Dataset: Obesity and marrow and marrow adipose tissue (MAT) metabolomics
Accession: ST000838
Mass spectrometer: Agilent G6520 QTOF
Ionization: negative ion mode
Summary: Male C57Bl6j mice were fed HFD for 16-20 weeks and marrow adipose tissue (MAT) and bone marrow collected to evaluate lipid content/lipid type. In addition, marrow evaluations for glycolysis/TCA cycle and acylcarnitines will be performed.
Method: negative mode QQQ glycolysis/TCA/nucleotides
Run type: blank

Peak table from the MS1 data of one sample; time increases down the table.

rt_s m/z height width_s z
1089 255.823 5.0e2 13 -
1089 211.930 5.0e2 8 -
1089 269.250 4.1e2 6 -
1090 250.979 7.1e2 12 -
1090 291.091 6.4e2 5 -
1090 474.255 5.3e2 7 -
1090 527.280 4.8e2 44 -
1090 477.268 4.4e2 18 -
1091 473.264 7.1e2 17 -
1091 288.067 4.4e2 18 -
1091 398.865 4.1e2 68 -
1091 506.283 3.7e2 6 -
1091 261.061 3.5e2 13 -
1092 472.252 8.3e2 95 -
1092 335.903 8.1e2 16 -
1092 419.212 6.1e2 17 -
1092 304.061 3.7e2 16 -
1093 447.277 5.1e2 13 -
1093 430.835 5.1e2 20 -
1093 341.031 4.4e2 5 -
1093 440.870 3.5e2 6 -
1094 532.320 7.2e2 41 -
1094 514.299 4.8e2 7 -
1094 490.803 3.3e2 10 -
1095 502.271 7.6e2 16 -
1095 176.046 6.4e2 47 -
1095 637.340 6.3e2 47 -
1095 464.271 5.8e2 27 -
1095 276.051 4.7e2 5 -
1095 661.368 3.9e2 8 -
1096 449.292 6.9e2 58 -
1096 491.261 6.9e2 6 -
1096 235.922 6.0e2 29 -
1096 420.223 4.6e2 12 -
1096 168.837 3.8e2 18 -
1097 253.218 7.9e2 66 -
1097 485.268 6.8e2 104 -
1097 412.824 5.6e2 16 -
1097 388.134 5.2e2 9 -
1097 343.999 5.1e2 22 -
1097 276.933 3.4e2 11 -
1097 558.329 3.4e2 6 -
1098 519.283 3.3e2 12 -
1099 371.870 6.9e2 50 -
1099 446.238 6.7e2 36 -
1099 532.309 6.4e2 9 -
1099 511.287 5.7e2 11 -
1099 579.329 5.5e2 25 -
1099 471.253 4.4e2 9 -
1099 456.829 4.1e2 14 -
1099 506.296 4.0e2 13 -
1099 303.234 3.5e2 9 -
1099 514.288 3.3e2 4 -
1100 291.086 7.5e2 8 -
1100 472.257 6.7e2 13 -
1100 170.833 5.7e2 53 -
1100 444.872 4.4e2 11 -
1100 191.021 4.0e2 13 -
1100 416.269 3.9e2 29 -
1100 317.094 3.6e2 16 -
1100 328.958 3.5e2 11 -
1101 418.228 8.1e2 36 -
1101 474.252 6.4e2 15 -
1101 187.097 4.6e2 42 -
1101 347.084 3.8e2 6 -
1102 402.998 7.5e2 37 -
1102 368.889 5.6e2 23 -
1102 516.287 4.7e2 12 -
1102 332.918 3.8e2 6 -
1103 274.058 7.0e2 7 -
1103 255.822 5.2e2 7 -
1103 299.819 3.9e2 30 -
1104 611.147 6.5e2 13 -
1104 341.034 5.1e2 56 -
1104 389.128 3.9e2 12 -
1104 269.248 3.8e2 13 -
1104 261.055 3.4e2 11 -
1105 282.252 6.4e2 29 -
1105 395.870 6.1e2 41 -
1105 491.270 5.7e2 12 -
1105 459.310 4.4e2 7 -
1106 194.905 7.0e2 16 -
1106 367.887 6.7e2 28 -
1106 372.135 3.7e2 8 -
1106 617.349 3.2e2 10 -
1107 257.929 6.9e2 15 -
1107 347.090 5.5e2 19 -
1107 338.897 5.2e2 46 -
1107 546.307 4.5e2 6 -
1107 173.078 4.4e2 18 -
1108 671.337 6.6e2 86 -
1108 663.341 5.9e2 28 -
1108 673.337 4.4e2 6 -
1108 534.815 4.2e2 13 -
1108 697.349 3.9e2 14 -
1109 440.876 5.3e2 26 -
1109 534.807 4.7e2 7 -
1109 272.888 4.6e2 10 -
1109 177.040 4.6e2 7 -
1110 136.936 6.0e2 84 -
